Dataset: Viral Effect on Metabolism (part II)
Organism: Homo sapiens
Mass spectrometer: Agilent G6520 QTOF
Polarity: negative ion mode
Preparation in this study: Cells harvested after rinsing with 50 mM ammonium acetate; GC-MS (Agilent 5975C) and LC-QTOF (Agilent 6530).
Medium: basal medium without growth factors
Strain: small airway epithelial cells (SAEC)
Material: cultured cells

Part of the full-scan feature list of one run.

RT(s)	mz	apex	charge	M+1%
431	344.980	1.1e3	-	-
431	185.016	1.0e3	-	-
431	344.104	1.0e3	-	-
431	435.119	1.0e3	-	-
432	375.119	1.5e3	-	-
433	225.079	2.1e3	-	-
433	263.034	1.8e3	-	-
435	359.132	1.2e3	-	-
435	336.099	1.1e3	-	-
437	279.004	1.0e3	-	-
438	503.146	2.4e3	1	20
439	388.816	1.0e3	-	-
439	359.127	9.7e2	-	-
440	223.010	1.1e3	-	-
440	426.154	9.8e2	-	-
441	319.026	1.8e3	-	-
441	144.996	1.6e3	-	-
442	968.999	1.0e3	-	-
443	487.180	1.5e3	-	-
443	455.182	1.3e3	-	-
444	249.038	2.0e3	-	-
444	394.229	1.6e3	-	-
444	365.265	1.4e3	-	-
444	230.039	1.0e3	-	-
444	243.036	1.0e3	-	-
445	331.085	3.2e3	-	-
445	498.139	2.0e3	-	-
446	384.143	2.0e3	-	-
446	297.141	1.0e3	-	-
447	482.167	3.5e3	-	-
447	817.266	1.7e3	-	-
447	513.110	1.7e3	-	-
447	297.147	1.1e3	-	-
448	292.059	1.1e3	-	-
449	833.239	1.5e3	-	-
451	499.136	1.3e3	-	-
451	220.065	1.1e3	-	-
451	666.192	1.1e3	-	-
451	449.127	9.9e2	-	-
451	352.856	9.8e2	-	-
452	291.128	1.9e3	-	-
454	665.188	3.4e3	1	28
455	74.025	2.0e3	-	-
455	681.161	1.1e3	1	32
456	242.076	1.5e3	-	-
456	650.217	1.3e3	-	-
457	124.994	2.4e3	-	-
457	444.972	1.6e3	-	-
457	265.145	1.0e3	-	-
457	287.101	1.0e3	-	-
458	146.174	1.2e3	-	-
459	359.067	1.6e3	1	29
459	185.015	1.1e3	-	-
460	124.007	2.6e3	-	-
462	358.134	2.4e3	-	-
462	519.118	1.9e3	1	25
462	125.033	1.0e3	-	-
464	211.069	1.9e3	-	-
464	285.046	1.1e3	-	-
466	168.046	2.4e3	-	-
466	233.046	1.3e3	-	-
467	263.036	1.5e3	-	-
467	302.078	9.8e2	-	-
469	336.095	1.0e3	-	-
469	279.005	1.0e3	-	-
470	121.029	3.5e3	-	-
470	223.015	1.1e3	-	-
470	217.120	1.0e3	-	-
471	291.128	1.4e3	-	-
471	344.983	9.8e2	-	-
472	387.046	3.3e3	-	-
472	555.095	1.8e3	1	26
473	539.123	2.0e3	-	-
473	444.984	1.5e3	-	-
474	373.068	2.6e3	-	-
476	372.072	1.1e3	-	-
477	129.047	1.9e3	-	-
477	389.038	1.8e3	-	-
477	185.017	9.7e2	-	-
478	344.978	1.3e3	-	-
479	444.993	1.9e3	-	-
479	209.067	1.9e3	-	-
479	263.045	1.4e3	-	-
479	225.002	1.0e3	-	-
483	138.018	9.9e2	-	-
486	269.245	1.1e3	-	-
487	253.073	1.8e3	-	-
487	115.027	1.2e3	-	-
488	251.073	2.7e3	-	-
488	544.958	1.2e3	-	-
488	235.180	1.1e3	-	-
489	124.994	2.5e3	-	-
489	311.165	1.3e3	-	-
489	325.183	1.1e3	-	-
490	180.991	2.5e3	-	-
490	345.089	1.7e3	-	-
491	188.047	1.8e3	-	-
495	215.071	1.0e3	-	-
496	263.049	1.6e3	-	-
496	336.910	1.0e3	-	-
497	129.090	1.4e3	-	-
497	308.086	1.1e3	-	-
497	447.005	1.0e3	-	-
499	419.085	2.7e3	1	35
499	286.102	1.5e3	-	-
499	288.986	1.4e3	-	-
499	154.946	1.1e3	-	-
500	332.059	1.2e3	-	-
500	388.129	1.1e3	-	-
500	199.172	9.9e2	-	-
501	221.001	2.2e3	-	-
501	146.174	1.2e3	-	-
501	325.018	1.2e3	-	-
501	334.911	1.0e3	-	-
502	115.022	2.9e3	-	-
502	276.951	1.0e3	-	-
502	192.997	9.9e2	-	-
503	197.807	2.3e3	-	-
503	336.907	1.1e3	-	-
504	389.043	9.8e2	-	-
505	444.995	1.9e3	1	23
505	447.000	1.3e3	-	-
505	487.277	1.1e3	-	-
505	339.046	9.9e2	-	-
505	502.960	9.7e2	-	-
506	194.988	1.0e3	-	-
508	345.089	1.5e3	-	-
508	394.864	1.2e3	-	-
510	248.043	2.0e3	-	-
510	270.975	1.9e3	-	-
510	276.049	1.1e3	-	-
510	269.980	1.1e3	-	-
511	486.986	2.5e3	-	-
511	323.101	1.6e3	-	-
511	146.172	1.1e3	-	-
512	378.893	1.6e3	-	-
512	544.963	1.4e3	-	-
512	504.958	1.3e3	-	-
513	431.022	3.2e3	-	-
513	373.067	2.5e3	-	-
513	137.035	1.9e3	-	-
513	380.071	1.1e3	-	-
513	194.990	1.1e3	-	-
513	597.077	9.8e2	-	-
514	320.934	2.5e3	-	-
515	204.023	3.4e3	-	-
515	322.111	2.9e3	-	-
515	488.983	2.4e3	-	-
515	546.944	1.2e3	-	-
515	655.038	1.1e3	-	-
515	322.932	9.9e2	-	-
516	318.936	2.6e3	-	-
516	189.039	1.4e3	-	-
516	251.072	1.2e3	-	-
516	203.148	1.2e3	-	-
517	631.149	1.9e3	-	-
517	537.033	1.4e3	-	-
517	691.106	1.3e3	-	-
517	135.970	1.0e3	-	-
518	376.895	1.3e3	-	-
518	535.168	1.3e3	-	-
518	594.977	1.3e3	-	-
519	479.074	2.8e3	-	-
519	539.028	1.4e3	-	-
519	481.069	1.3e3	-	-
520	579.017	2.3e3	-	-
520	257.074	2.3e3	-	-
520	263.051	2.1e3	-	-
520	114.022	1.6e3	-	-
520	689.109	1.6e3	-	-
520	524.058	1.2e3	-	-
520	466.101	1.1e3	-	-
520	749.063	1.1e3	-	-
521	573.191	1.7e3	-	-
521	370.981	1.4e3	-	-
521	525.055	1.4e3	-	-
521	421.107	1.2e3	-	-
521	633.149	1.1e3	-	-
522	581.012	2.8e3	1	25
522	134.895	2.7e3	-	-
522	383.159	2.3e3	-	-
523	405.069	2.0e3	1	30
523	841.095	1.7e3	-	-
523	136.891	1.2e3	-	-
523	225.079	1.2e3	-	-
523	681.192	1.1e3	-	-
523	272.086	1.1e3	-	-
524	214.044	2.9e3	-	-
524	783.136	2.5e3	1	31
524	225.002	1.4e3	-	-
524	201.055	1.1e3	-	-
524	335.093	1.1e3	-	-
524	413.050	1.1e3	-	-
525	313.021	2.5e3	-	-
525	1043.219	1.2e3	-	-
526	368.983	1.9e3	-	-
526	925.304	1.3e3	-	-
526	209.071	1.0e3	-	-
527	781.139	3.1e3	1	28
527	365.264	1.1e3	-	-
527	394.978	9.6e2	-	-
528	522.060	1.7e3	-	-
528	839.098	1.4e3	1	32
528	636.975	1.2e3	-	-
529	209.067	1.4e3	-	-
529	638.971	1.3e3	-	-
529	142.023	1.1e3	-	-
529	211.069	9.8e2	-	-
530	162.839	1.7e3	-	-
530	1034.306	1.4e3	-	-
530	1041.220	1.2e3	-	-
530	985.256	1.0e3	-	-
531	983.259	2.5e3	-	-
531	514.147	1.8e3	-	-
532	225.082	1.2e3	-	-
532	413.046	1.1e3	-	-
532	211.065	1.0e3	-	-
532	594.966	9.9e2	-	-
532	427.126	9.8e2	-	-
533	515.143	2.2e3	-	-
533	177.040	1.8e3	-	-
533	451.160	1.4e3	-	-
533	201.050	1.1e3	-	-
533	775.228	1.1e3	-	-
534	571.103	3.1e3	1	25
535	214.043	2.1e3	-	-
536	479.183	1.5e3	-	-
536	889.142	1.3e3	-	-
536	271.086	1.1e3	-	-
536	958.977	1.0e3	-	-
537	241.092	1.8e3	-	-
537	1035.307	1.2e3	-	-
537	253.074	1.1e3	-	-
537	761.250	1.1e3	-	-
538	831.184	2.4e3	1	34
538	411.049	1.6e3	-	-
538	774.229	1.5e3	-	-
538	1021.333	1.4e3	-	-
538	775.223	1.3e3	-	-
538	521.145	1.2e3	-	-
538	276.051	1.1e3	-	-
538	189.031	1.1e3	-	-
538	452.147	1.1e3	-	-
538	734.190	9.7e2	-	-
539	299.048	3.5e3	-	-
539	209.070	1.2e3	-	-
539	225.082	1.1e3	-	-
539	547.217	1.1e3	-	-
539	322.082	1.0e3	-	-
539	211.068	9.8e2	-	-
540	1033.307	2.7e3	-	-
540	1091.266	1.1e3	-	-
541	629.061	2.1e3	1	28
542	833.183	1.5e3	-	-
543	457.149	1.2e3	-	-
544	689.017	1.5e3	-	-
544	180.998	1.4e3	-	-
544	335.073	1.0e3	-	-
544	316.063	9.9e2	-	-
545	274.052	2.3e3	-	-
545	235.078	2.1e3	-	-
545	345.088	1.5e3	-	-
546	257.054	2.3e3	-	-
546	370.980	1.4e3	-	-
546	761.252	1.2e3	-	-
548	474.925	1.2e3	-	-
549	275.048	9.7e2	-	-
550	891.141	1.4e3	-	-
550	949.098	1.1e3	-	-
550	675.217	1.0e3	-	-
551	189.029	1.3e3	-	-
551	878.167	1.2e3	-	-
552	214.029	2.4e3	-	-
552	253.075	1.2e3	-	-
552	947.103	9.7e2	-	-
553	637.074	1.3e3	-	-
553	271.084	1.3e3	-	-
553	521.061	1.2e3	-	-
554	364.117	1.7e3	-	-
554	732.180	1.5e3	-	-
554	492.908	1.4e3	-	-
554	319.253	9.7e2	-	-
555	257.057	2.5e3	-	-
555	195.811	2.0e3	-	-
555	263.052	1.7e3	-	-
555	146.067	1.3e3	-	-
555	286.102	1.0e3	-	-
555	201.043	1.0e3	-	-
556	674.222	2.7e3	-	-
556	322.079	1.8e3	-	-
556	474.108	1.7e3	-	-
556	518.184	1.2e3	-	-
556	744.969	1.2e3	-	-
557	677.034	1.1e3	-	-
557	494.964	1.1e3	-	-
558	393.162	2.9e3	-	-
558	181.000	1.8e3	-	-
558	152.938	1.4e3	-	-
558	588.016	1.1e3	-	-
559	472.099	3.5e3	-	-
560	214.027	2.5e3	-	-
560	675.225	1.2e3	-	-
561	474.102	1.7e3	-	-
561	236.066	1.6e3	-	-
562	161.995	1.9e3	-	-
562	790.141	1.2e3	-	-
562	388.823	9.8e2	-	-
563	908.055	1.3e3	-	-
564	530.059	2.1e3	-	-
564	394.159	1.3e3	-	-
564	498.370	1.2e3	-	-
564	792.143	1.2e3	-	-
565	590.016	1.3e3	-	-
565	850.099	1.1e3	-	-
565	527.130	1.1e3	-	-
565	734.185	1.1e3	-	-
566	579.162	1.9e3	-	-
566	532.060	1.5e3	-	-
566	426.940	1.2e3	-	-
567	394.979	1.0e3	-	-
568	471.924	1.8e3	-	-
568	451.162	1.4e3	-	-
568	494.963	1.2e3	-	-
568	1162.963	1.1e3	-	-
569	416.963	1.6e3	-	-
569	269.979	1.1e3	-	-
570	322.072	1.3e3	-	-
570	457.150	1.1e3	-	-
570	253.072	1.1e3	-	-
571	318.038	2.0e3	-	-
572	211.069	9.8e2	-	-
573	113.035	1.6e3	-	-
573	199.169	1.1e3	-	-
573	437.001	9.9e2	-	-
574	118.970	3.5e3	-	-
574	646.794	2.4e3	-	-
574	1198.662	1.2e3	-	-
575	642.800	1.3e3	-	-
576	734.002	1.7e3	-	-
576	391.125	1.1e3	-	-
576	378.055	1.1e3	-	-
577	370.979	1.5e3	-	-
577	189.003	1.3e3	-	-
577	960.840	9.6e2	-	-
578	524.298	2.4e3	1	39
578	936.125	1.4e3	-	-
578	760.713	1.2e3	-	-
578	130.044	1.1e3	-	-
578	529.884	1.1e3	-	-
579	160.841	2.2e3	-	-
579	850.915	2.2e3	-	-
579	529.114	1.4e3	-	-
579	849.920	1.1e3	-	-
579	590.253	1.0e3	-	-
580	268.800	3.4e3	-	-
580	904.879	2.6e3	-	-
580	584.841	1.8e3	-	-
580	435.004	1.8e3	-	-
580	590.833	1.5e3	-	-
580	457.149	1.2e3	-	-
580	787.965	1.2e3	-	-
580	1165.963	1.1e3	-	-
581	411.969	2.5e3	-	-
581	474.919	2.3e3	-	-
581	962.837	2.0e3	-	-
581	1167.959	1.1e3	-	-
582	1108.998	2.7e3	-	-
582	844.926	2.5e3	-	-
582	964.835	2.4e3	-	-
582	152.883	2.3e3	-	-
582	677.040	1.7e3	-	-
582	1110.995	1.6e3	-	-
582	550.863	1.4e3	-	-
582	154.880	1.1e3	-	-
583	1047.045	2.6e3	1	40
583	1022.794	1.3e3	-	-
583	494.966	1.2e3	-	-
583	1196.664	1.1e3	-	-
583	1011.038	9.8e2	-	-
584	150.886	2.2e3	-	-
584	532.877	1.9e3	-	-
584	908.873	1.8e3	-	-
584	990.088	1.7e3	-	-
584	1053.038	1.6e3	-	-
584	762.711	1.5e3	-	-
584	637.082	1.5e3	-	-
584	995.078	1.5e3	-	-
584	428.937	1.4e3	-	-
584	902.881	1.2e3	-	-
584	270.975	1.1e3	-	-
584	968.829	9.9e2	-	-
585	906.876	2.8e3	-	-
585	162.839	2.3e3	-	-
585	214.045	2.0e3	-	-
585	791.960	1.4e3	-	-
585	1052.042	1.3e3	-	-
585	504.031	1.2e3	-	-
585	731.235	1.2e3	-	-
586	966.832	2.1e3	-	-
586	746.976	1.4e3	-	-
